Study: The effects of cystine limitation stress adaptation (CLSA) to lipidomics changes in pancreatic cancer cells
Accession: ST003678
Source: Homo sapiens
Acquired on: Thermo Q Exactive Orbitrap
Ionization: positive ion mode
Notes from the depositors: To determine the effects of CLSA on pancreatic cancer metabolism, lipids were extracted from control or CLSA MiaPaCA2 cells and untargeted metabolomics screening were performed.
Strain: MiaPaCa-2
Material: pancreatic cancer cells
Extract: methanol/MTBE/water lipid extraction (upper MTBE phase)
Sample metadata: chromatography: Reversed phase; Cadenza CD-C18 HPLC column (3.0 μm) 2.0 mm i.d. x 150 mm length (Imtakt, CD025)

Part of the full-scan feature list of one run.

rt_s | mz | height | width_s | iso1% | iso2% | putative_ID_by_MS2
108 | 243.1830 | 2.3e7 | 12 | - | - |
108 | 485.3589 | 7.0e6 | 12 | - | - |
111 | 316.2119 | 2.2e7 | 13 | 15 | - |
111 | 202.1803 | 2.0e7 | 16 | 12 | - |
111 | 219.1129 | 1.4e7 | 10 | 12 | - | C12H15N2O2+
111 | 305.1571 | 8.6e6 | 10 | - | - |
111 | 230.1864 | 7.4e6 | 13 | - | - | C11H24N3O2+
111 | 218.1864 | 6.4e6 | 13 | - | - |
111 | 344.2280 | 6.3e6 | 10 | - | - |
111 | 204.1232 | 6.2e6 | 16 | - | - |
111 | 157.1700 | 6.1e6 | 16 | - | - |
114 | 312.1528 | 2.7e7 | 13 | - | - |
114 | 173.0785 | 1.2e7 | 10 | - | - |
114 | 261.1308 | 1.1e7 | 13 | - | - |
114 | 217.1046 | 1.1e7 | 13 | - | - |
114 | 216.1232 | 9.2e6 | 13 | - | - |
114 | 300.2006 | 8.2e6 | 13 | - | - |
114 | 202.1075 | 8.0e6 | 16 | - | - |
114 | 272.1856 | 7.9e6 | 20 | 15 | - |
114 | 270.1910 | 7.5e6 | 13 | - | - |
114 | 275.1465 | 7.2e6 | 13 | - | - |
114 | 276.1595 | 7.1e6 | 13 | - | - | C16H22NO3+
114 | 230.1388 | 6.7e6 | 16 | - | - |
114 | 157.0835 | 6.6e6 | 10 | - | - |
114 | 256.1755 | 6.1e6 | 13 | - | - |
118 | 273.1672 | 1.8e7 | 20 | - | - |
118 | 233.0785 | 1.8e7 | 10 | - | - |
118 | 215.1253 | 1.1e7 | 10 | - | - |
118 | 244.1544 | 1.0e7 | 13 | - | - | C12H22NO4+
118 | 258.1700 | 8.9e6 | 13 | - | - | C13H24NO4+
118 | 331.2091 | 8.8e6 | 10 | - | - |
118 | 216.1595 | 8.7e6 | 16 | - | - | C11H22NO3+
118 | 202.1439 | 8.6e6 | 13 | - | - |
118 | 286.2013 | 7.0e6 | 16 | - | - |
118 | 218.1388 | 6.8e6 | 13 | - | - |
121 | 211.0966 | 1.2e7 | 13 | - | - | C11H15O4+
121 | 251.1853 | 1.2e7 | 13 | - | - |
121 | 230.1751 | 1.1e7 | 16 | - | - | C12H24NO3+
121 | 246.1700 | 9.7e6 | 16 | - | - |
121 | 258.2064 | 9.1e6 | 22 | 17 | - |
